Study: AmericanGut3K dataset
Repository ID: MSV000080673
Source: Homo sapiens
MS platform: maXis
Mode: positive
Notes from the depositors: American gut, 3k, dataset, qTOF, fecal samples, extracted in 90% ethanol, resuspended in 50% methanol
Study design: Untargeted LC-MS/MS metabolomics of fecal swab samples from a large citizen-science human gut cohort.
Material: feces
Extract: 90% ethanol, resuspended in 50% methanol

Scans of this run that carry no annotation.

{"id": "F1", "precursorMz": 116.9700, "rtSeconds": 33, "ms2": [[75.0224, 100], [80.0338, 74], [100.0690, 62], [102.9472, 81]]}

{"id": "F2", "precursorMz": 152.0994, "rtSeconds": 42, "ms2": [[87.0404, 8], [89.0583, 100], [97.0973, 5], [105.0667, 5], [107.0672, 10], [110.0077, 5], [133.0865, 14], [135.0847, 6], [135.1148, 5], [152.0969, 7]]}

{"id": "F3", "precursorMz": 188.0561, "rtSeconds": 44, "ms2": [[84.9565, 37], [87.1011, 39], [109.0955, 26], [142.0298, 28], [145.9305, 37], [154.9383, 21], [159.9682, 24], [163.9382, 22], [164.0258, 31], [164.1224, 28], [165.9415, 28], [169.0600, 23], [170.0783, 57], [171.0960, 33], [181.9497, 100]]}

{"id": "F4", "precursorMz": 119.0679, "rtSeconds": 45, "ms2": [[100.9902, 53], [117.0442, 100]]}

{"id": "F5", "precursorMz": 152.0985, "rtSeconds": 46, "ms2": [[89.0592, 100], [90.0633, 9], [110.9709, 3], [119.0848, 3], [122.0410, 3], [133.0873, 7], [135.0312, 3], [135.0797, 3], [141.0095, 3], [146.0330, 4], [152.0975, 3]]}

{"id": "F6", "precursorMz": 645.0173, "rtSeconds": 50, "ms2": [[118.0837, 63], [190.0463, 62], [195.0785, 92], [254.9122, 56], [263.0140, 46], [281.1162, 40], [301.9980, 42], [355.2393, 69], [373.9870, 38], [461.9833, 100], [528.8434, 44], [529.0508, 44], [541.9821, 60], [545.0050, 46], [557.1989, 31], [583.0120, 37], [612.8002, 38], [618.8997, 52], [626.1561, 33], [645.0205, 56]]}

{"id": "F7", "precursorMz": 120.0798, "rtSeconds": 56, "ms2": [[95.0476, 5], [120.0807, 100]]}

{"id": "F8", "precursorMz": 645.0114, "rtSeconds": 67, "ms2": [[305.0760, 47], [319.8676, 67], [325.9988, 51], [354.8382, 100], [357.2287, 51], [402.2424, 71], [402.9762, 38], [460.8241, 38], [465.0191, 53], [532.0925, 47], [540.7994, 49], [555.3195, 60], [574.0785, 47], [574.9141, 60], [589.0029, 82], [601.0838, 40], [603.2086, 49], [619.6174, 47], [621.9667, 80]]}

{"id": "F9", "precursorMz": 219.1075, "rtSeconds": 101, "ms2": [[90.0446, 28], [90.9477, 23], [90.9744, 22], [121.0673, 25], [148.0611, 11], [169.0909, 18], [176.9860, 16], [190.9577, 21], [216.9997, 12], [217.1030, 82], [219.1068, 100]]}

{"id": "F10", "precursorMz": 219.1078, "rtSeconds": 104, "ms2": [[124.0574, 14], [143.0466, 12], [176.9349, 10], [194.9960, 8], [214.9578, 8], [217.1045, 69], [219.1087, 100]]}

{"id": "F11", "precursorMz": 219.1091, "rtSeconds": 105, "ms2": [[118.0393, 11], [139.0052, 8], [169.0595, 7], [174.0315, 7], [175.1172, 10], [202.0927, 10], [217.1037, 100], [217.1526, 5], [219.1071, 33]]}

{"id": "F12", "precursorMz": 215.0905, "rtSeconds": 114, "ms2": [[80.9492, 77], [83.0466, 95], [112.9626, 58], [132.9042, 45], [156.1010, 100], [169.0973, 60], [179.0775, 95], [183.0153, 70], [185.0813, 67], [196.0983, 43]]}

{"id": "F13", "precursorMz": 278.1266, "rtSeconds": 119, "ms2": [[80.0457, 42], [86.0946, 48], [89.0561, 57], [123.0488, 43], [144.9886, 45], [182.9910, 43], [188.0948, 47], [192.8872, 28], [213.0777, 38], [213.9128, 33], [218.1067, 38], [221.1179, 27], [230.9379, 60], [236.8903, 27], [251.0791, 100], [256.0533, 47], [259.1138, 98], [259.7159, 30], [260.1284, 67], [261.0382, 33], [261.0929, 35], [262.1262, 47], [273.1403, 30], [275.0746, 52], [276.1178, 75]]}

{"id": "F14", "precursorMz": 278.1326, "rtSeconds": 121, "ms2": [[114.9712, 6], [117.0685, 6], [149.0239, 5], [149.0752, 8], [176.0688, 4], [191.0206, 7], [198.9597, 6], [203.0833, 5], [219.1160, 7], [229.0983, 6], [232.9248, 9], [232.9973, 6], [233.0891, 5], [234.1410, 5], [256.0589, 10], [259.1133, 100], [260.1231, 8], [261.0562, 5], [263.1396, 7], [273.9507, 8]]}

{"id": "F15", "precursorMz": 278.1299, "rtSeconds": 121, "ms2": [[85.0630, 3], [89.0598, 4], [116.0699, 2], [117.0755, 3], [135.0446, 2], [137.0335, 5], [150.0546, 3], [161.0640, 3], [177.1927, 3], [187.0850, 2], [196.2007, 3], [200.0569, 4], [233.1595, 2], [240.0322, 3], [257.0493, 2], [259.1151, 100], [260.1178, 3], [273.0699, 2], [278.1304, 13]]}

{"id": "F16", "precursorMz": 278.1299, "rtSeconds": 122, "ms2": [[101.0602, 4], [136.9159, 3], [141.0132, 5], [149.0889, 4], [184.0690, 5], [192.0869, 2], [193.0649, 4], [200.9266, 3], [232.1007, 3], [232.9388, 3], [233.1266, 3], [235.2405, 3], [251.1220, 3], [252.0632, 4], [259.1145, 100], [260.1174, 19], [260.9294, 2], [263.7955, 3], [266.0385, 4], [276.1544, 3], [276.2308, 3], [278.1274, 38]]}

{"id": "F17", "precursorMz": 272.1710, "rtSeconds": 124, "ms2": [[86.9964, 7], [87.0423, 100], [112.0712, 9], [124.0774, 11], [131.0693, 34], [157.0787, 9], [160.9194, 9], [165.0602, 10], [169.0130, 8], [179.1201, 10], [181.0978, 12], [182.0276, 9], [211.0327, 8], [219.1207, 84], [220.1284, 8], [231.0856, 14], [235.1207, 6], [236.1218, 11], [237.1301, 41], [238.1424, 7], [244.9295, 6], [245.0665, 7], [250.0000, 12], [255.1638, 8]]}

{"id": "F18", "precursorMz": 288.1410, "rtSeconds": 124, "ms2": [[89.0524, 11], [104.0858, 13], [117.0707, 16], [127.0355, 12], [130.0883, 20], [132.0980, 14], [135.1155, 12], [150.0381, 10], [153.0312, 13], [173.0888, 15], [175.9180, 14], [176.1069, 11], [187.0630, 10], [189.0620, 8], [190.9126, 21], [198.1771, 7], [201.0047, 9], [209.0788, 12], [222.8904, 12], [225.1190, 12], [265.0074, 12], [266.0655, 11], [270.1597, 15], [275.1206, 12], [286.0241, 10], [286.1417, 26], [288.1424, 100]]}

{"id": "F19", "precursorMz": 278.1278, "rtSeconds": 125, "ms2": [[116.0672, 7], [133.0625, 6], [148.0711, 4], [181.0840, 6], [212.0741, 5], [245.0783, 7], [252.9885, 4], [255.0023, 7], [256.1078, 7], [259.1145, 100], [260.1134, 15], [261.1193, 6], [267.9438, 6], [275.1034, 5], [276.1028, 5], [278.1302, 45]]}

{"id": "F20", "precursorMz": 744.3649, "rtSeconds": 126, "ms2": [[138.0544, 6], [160.0939, 6], [161.0953, 6], [171.1004, 8], [176.0684, 7], [211.0901, 7], [219.1222, 10], [235.1155, 6], [249.0713, 7], [261.0087, 6], [316.1455, 7], [317.1373, 8], [324.0742, 8], [354.8878, 9], [385.2138, 7], [386.8181, 9], [389.2030, 6], [406.2027, 100], [407.2109, 21], [431.2122, 6], [437.0282, 5], [456.7388, 5], [465.9816, 8], [481.0696, 6], [490.4861, 8], [527.0303, 7], [548.6032, 8], [565.2053, 5], [572.0820, 10], [607.4973, 8], [644.7999, 6], [669.5775, 5], [672.9217, 5], [704.6068, 6], [705.9411, 7], [714.1422, 6]]}

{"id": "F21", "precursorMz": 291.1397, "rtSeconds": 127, "ms2": [[87.0574, 6], [89.0588, 5], [117.0525, 7], [176.0658, 5], [181.0373, 4], [214.9137, 3], [215.0974, 3], [227.1900, 6], [235.0218, 8], [251.1963, 4], [262.0521, 4], [263.1763, 3], [275.1171, 3], [283.0866, 6], [285.0225, 5], [289.0879, 13], [289.1306, 4], [291.1411, 100]]}

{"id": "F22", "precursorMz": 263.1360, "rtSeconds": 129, "ms2": [[122.0358, 1], [148.0565, 1], [195.0615, 1], [200.7808, 2], [261.1301, 100], [263.1362, 33]]}

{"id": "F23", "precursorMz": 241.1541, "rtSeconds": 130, "ms2": [[82.0261, 3], [84.0812, 2], [87.0290, 3], [89.0592, 100], [90.0633, 25], [91.0636, 6], [99.0075, 3], [107.0657, 7], [108.0705, 3], [111.0798, 3], [133.0853, 39], [134.0896, 33], [135.0892, 11], [144.0605, 3], [151.0943, 6], [152.0984, 7], [175.1022, 3], [177.1134, 7], [178.1141, 13], [195.1216, 3], [196.1190, 5], [198.1154, 3], [213.0135, 4], [220.1447, 3], [222.1362, 6], [223.1347, 3], [237.2212, 3], [239.1008, 3], [239.1468, 10], [241.1553, 13]]}

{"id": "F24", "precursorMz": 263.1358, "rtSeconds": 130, "ms2": [[87.0438, 1], [194.1372, 1], [203.0637, 1], [261.1310, 100], [263.1349, 31]]}

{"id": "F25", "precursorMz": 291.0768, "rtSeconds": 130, "ms2": [[95.0860, 3], [109.1053, 3], [115.0077, 4], [133.0198, 8], [148.0392, 4], [151.0228, 4], [155.0419, 5], [175.0938, 3], [176.9826, 3], [177.0339, 3], [178.9977, 2], [179.0199, 4], [181.0404, 4], [195.0554, 5], [196.0603, 3], [201.1303, 3], [207.0420, 3], [215.0735, 3], [220.9820, 5], [221.0632, 4], [221.9954, 3], [222.0672, 4], [231.0804, 14], [232.0806, 2], [233.0670, 4], [251.0781, 7], [260.0930, 3], [265.0934, 8], [269.9855, 4], [274.0975, 3], [278.0797, 6], [283.1759, 3], [287.9098, 3], [288.8056, 3], [289.0447, 5], [289.0866, 100]]}

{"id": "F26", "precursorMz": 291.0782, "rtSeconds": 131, "ms2": [[93.0593, 2], [115.0049, 2], [133.0170, 5], [141.1638, 3], [161.0790, 2], [163.0214, 2], [175.0275, 2], [177.0121, 2], [177.0446, 4], [179.0122, 3], [195.0538, 6], [207.0549, 4], [221.0670, 6], [231.0837, 6], [232.0907, 7], [233.0695, 5], [244.0981, 4], [244.1194, 2], [249.0452, 2], [249.1541, 2], [251.0819, 2], [267.8949, 3], [269.0831, 3], [271.1633, 4], [282.1010, 2], [289.0198, 2], [289.0886, 100], [289.1600, 3], [291.0793, 39]]}

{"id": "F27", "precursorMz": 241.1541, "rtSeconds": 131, "ms2": [[89.0585, 100], [90.0625, 63], [91.0614, 11], [92.0618, 7], [124.0723, 5], [133.0849, 70], [134.0892, 64], [135.0953, 8], [139.0478, 7], [152.1009, 13], [152.1924, 3], [153.1594, 4], [177.1084, 8], [177.9131, 5], [178.1146, 28], [181.1103, 9], [184.0957, 6], [191.0480, 4], [193.1095, 6], [195.1236, 5], [196.1038, 7], [196.1269, 4], [197.1187, 4], [222.0973, 6], [222.1446, 7], [239.1515, 17]]}

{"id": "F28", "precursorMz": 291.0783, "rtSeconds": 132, "ms2": [[107.0310, 3], [115.0064, 3], [126.0982, 3], [133.0167, 4], [145.0170, 5], [148.0379, 5], [151.0960, 3], [163.0261, 4], [165.0573, 5], [170.0105, 5], [173.1705, 6], [178.9919, 3], [181.0383, 3], [188.0877, 5], [194.9573, 5], [195.0541, 15], [203.0569, 4], [207.0619, 5], [209.1851, 4], [221.0704, 4], [223.0110, 3], [225.0996, 2], [231.0871, 10], [232.0892, 3], [238.9217, 3], [239.0744, 2], [245.0314, 2], [247.0837, 3], [248.8833, 3], [265.0979, 6], [266.9128, 5], [281.1106, 4], [283.0675, 3], [289.0300, 3], [289.0896, 100], [289.2085, 2]]}

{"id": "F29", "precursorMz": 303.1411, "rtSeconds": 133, "ms2": [[81.0679, 7], [131.0014, 5], [133.0881, 5], [138.0464, 7], [155.0426, 5], [158.1391, 5], [160.0570, 8], [172.0854, 5], [174.0963, 4], [177.0461, 8], [198.0739, 7], [199.1684, 5], [205.0274, 6], [207.1483, 7], [213.0573, 8], [229.0782, 6], [231.0614, 8], [232.0893, 6], [234.0613, 7], [235.0901, 4], [235.9798, 7], [243.0949, 6], [257.1093, 6], [271.0876, 6], [275.1339, 4], [284.0710, 6], [284.1338, 4], [290.0774, 7], [297.0015, 3], [301.0710, 6], [301.1573, 5], [303.1409, 100]]}

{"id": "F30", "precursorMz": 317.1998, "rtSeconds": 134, "ms2": [[87.0429, 100], [88.0468, 5], [89.0564, 3], [117.0843, 1], [128.0681, 1], [129.0564, 1], [131.0687, 8], [132.0710, 2], [133.0897, 1], [140.0717, 1], [152.1187, 1], [157.0837, 3], [175.0099, 1], [175.0957, 70], [176.0985, 4], [177.1111, 3], [201.0731, 1], [219.1201, 3], [219.1507, 1], [231.0847, 1], [245.1351, 3], [247.1535, 2], [263.0825, 2], [263.1477, 69], [264.1526, 11], [265.1676, 3], [281.1596, 14], [282.1705, 3], [295.9977, 1], [298.1864, 1], [303.1408, 2]]}

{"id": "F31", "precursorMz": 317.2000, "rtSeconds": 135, "ms2": [[87.0429, 100], [88.0476, 3], [89.0579, 4], [97.0638, 2], [113.0589, 1], [117.0889, 1], [131.0685, 13], [132.0945, 1], [133.0840, 1], [143.8983, 1], [157.0853, 7], [163.1496, 1], [175.0964, 79], [176.0689, 1], [176.0963, 5], [177.1174, 1], [177.7813, 2], [199.0998, 1], [219.1194, 10], [221.8710, 1], [241.1100, 1], [243.0904, 1], [245.0847, 1], [245.1366, 3], [251.0813, 1], [263.1479, 81], [264.1483, 7], [280.1753, 1], [281.0968, 1], [281.1583, 19], [282.1636, 2], [285.0102, 1], [298.1253, 1], [298.1878, 2], [299.1677, 2], [303.1389, 2]]}

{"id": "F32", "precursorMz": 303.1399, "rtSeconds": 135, "ms2": [[84.9588, 3], [86.9612, 5], [123.0497, 7], [147.1129, 3], [175.0898, 3], [179.0558, 4], [183.1018, 3], [183.1770, 5], [197.1103, 3], [205.0519, 3], [221.0909, 4], [228.9087, 3], [231.0793, 4], [237.0027, 3], [256.1762, 3], [273.0985, 4], [275.1172, 4], [282.9041, 3], [284.1146, 2], [286.1450, 3], [291.0732, 5], [303.1396, 100]]}

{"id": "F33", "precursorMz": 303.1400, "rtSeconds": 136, "ms2": [[121.0673, 7], [168.0385, 4], [173.0941, 4], [187.0590, 3], [188.0169, 3], [195.1443, 2], [207.1781, 5], [211.8819, 2], [229.1116, 4], [239.0251, 3], [239.2363, 3], [242.0790, 4], [247.1122, 3], [255.0210, 3], [258.0753, 3], [267.1067, 4], [268.9342, 4], [301.1141, 6], [301.1650, 5], [303.1374, 100]]}

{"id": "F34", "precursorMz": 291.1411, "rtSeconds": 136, "ms2": [[84.0803, 4], [95.0835, 4], [103.0376, 13], [118.9978, 6], [144.1011, 4], [148.0760, 4], [171.1469, 4], [179.0408, 3], [187.9954, 4], [200.0735, 6], [213.0976, 3], [214.1643, 3], [217.1050, 3], [218.1340, 4], [227.1170, 5], [235.0604, 5], [247.0475, 3], [252.9100, 4], [257.0972, 3], [259.0100, 4], [259.1168, 26], [262.9093, 4], [264.0988, 4], [272.0848, 3], [274.2167, 3], [284.9211, 3], [289.0841, 3], [291.1381, 100]]}

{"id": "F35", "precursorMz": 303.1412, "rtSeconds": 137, "ms2": [[102.9709, 4], [147.1079, 4], [148.0568, 5], [149.1336, 3], [169.0978, 5], [183.1525, 6], [209.0792, 5], [210.1005, 3], [214.0415, 4], [217.1050, 6], [223.0960, 4], [223.1409, 3], [237.2176, 3], [238.0527, 3], [245.2240, 4], [257.0146, 4], [260.1987, 4], [268.1049, 5], [281.0348, 3], [286.1771, 5], [301.1121, 4], [303.1409, 100]]}

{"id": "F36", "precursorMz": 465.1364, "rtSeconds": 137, "ms2": [[100.9683, 3], [107.0823, 3], [163.1127, 3], [169.0236, 3], [178.1146, 2], [187.1093, 3], [193.0482, 3], [224.0958, 3], [227.0995, 3], [239.0791, 3], [243.1056, 3], [254.0778, 5], [261.1331, 3], [284.1797, 3], [294.1781, 2], [296.1177, 3], [316.0798, 2], [319.3541, 3], [323.0395, 3], [329.1279, 3], [337.0585, 3], [337.1004, 3], [353.1797, 3], [356.1099, 2], [361.0207, 5], [371.1696, 2], [372.1626, 3], [408.0900, 4], [419.0190, 4], [442.9726, 3], [444.2439, 3], [445.1290, 3], [454.2157, 3], [462.2375, 3], [463.1511, 2], [465.1381, 100]]}

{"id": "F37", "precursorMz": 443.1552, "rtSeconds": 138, "ms2": [[83.0491, 5], [96.0776, 4], [125.0582, 5], [133.0661, 4], [141.0746, 6], [219.0788, 4], [233.1082, 5], [235.0309, 4], [237.0710, 4], [237.1206, 4], [277.0975, 3], [279.0810, 3], [279.7684, 4], [293.0606, 4], [319.1278, 4], [327.1017, 4], [333.2229, 4], [347.1414, 5], [349.1827, 63], [350.1832, 15], [357.1905, 4], [358.1252, 4], [361.1933, 4], [363.1701, 4], [365.0904, 4], [365.1484, 4], [366.1656, 4], [373.2033, 4], [379.2003, 19], [380.1899, 5], [381.0730, 4], [392.0859, 7], [421.9057, 4], [425.2077, 4], [441.0810, 7], [443.1570, 100]]}

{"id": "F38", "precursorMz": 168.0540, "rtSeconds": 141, "ms2": [[84.9573, 4], [120.9785, 2], [122.0386, 3], [126.0420, 15], [126.1412, 2], [133.0332, 5], [134.0424, 2], [134.9734, 2], [139.0490, 5], [143.0039, 2], [145.0177, 4], [146.0413, 6], [147.0445, 3], [148.0548, 8], [149.0548, 2], [158.0127, 2], [159.0471, 2], [160.0545, 3], [163.0299, 2], [168.0538, 100]]}

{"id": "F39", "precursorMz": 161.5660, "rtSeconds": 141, "ms2": [[84.0792, 7], [100.9905, 27], [101.9936, 7], [113.0334, 25], [114.0204, 9], [118.9992, 12], [120.0205, 7], [126.0446, 56], [135.0411, 15], [137.0139, 8], [139.0509, 38], [143.0018, 6], [143.9817, 9], [145.0154, 37], [148.0576, 100], [149.0354, 10]]}

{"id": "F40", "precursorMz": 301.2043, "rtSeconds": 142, "ms2": [[89.0585, 19], [133.0850, 25], [134.0886, 2], [177.1119, 13], [195.1226, 3], [221.1373, 2], [239.1477, 3], [283.1746, 100], [284.1785, 13], [285.1787, 2]]}
